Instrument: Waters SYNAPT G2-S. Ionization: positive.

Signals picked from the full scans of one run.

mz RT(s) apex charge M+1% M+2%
849.8281 375 1.7e4 - - -
849.7808 375 1.2e4 - - -
849.7396 375 1.2e4 - - -
849.8720 375 1.2e4 - - -
849.5592 375 9.3e3 - - -
849.1467 375 9.2e3 - - -
813.5278 375 8.9e3 - - -
848.4220 375 8.8e3 - - -
813.6635 375 8.2e3 - - -
813.7481 375 8.1e3 - - -
847.5517 375 8.1e3 - - -
813.5732 375 6.9e3 - - -
779.0913 375 6.7e3 - - -
849.0019 375 6.0e3 - - -
813.0111 375 5.7e3 - - -
813.6207 375 5.3e3 - - -
813.0425 375 4.8e3 - - -
848.7424 375 4.6e3 - - -
847.8807 375 4.3e3 - - -
847.6391 375 4.2e3 - - -
848.9804 375 4.1e3 - - -
780.5587 375 3.7e3 - - -
814.4015 375 3.6e3 - - -
813.4015 375 3.5e3 - - -
810.3106 375 3.2e3 - - -
777.3024 375 3.2e3 3 151 -
813.2243 375 3.0e3 - - -
821.6341 375 1.9e3 - - -
849.2308 380 2.8e3 - - -
848.6970 380 2.6e3 - - -
813.4834 380 2.1e3 - - -
167.9936 384 2.9e5 - - -
829.5518 392 2.0e3 - - -
235.1306 397 3.3e3 - - -
213.1462 417 1.4e4 - - -
249.1460 417 4.7e3 - - -
261.1456 417 2.0e3 - - -
715.1978 417 1.7e3 - - -
118.0864 421 2.3e3 - - -
273.1460 421 1.9e3 - - -
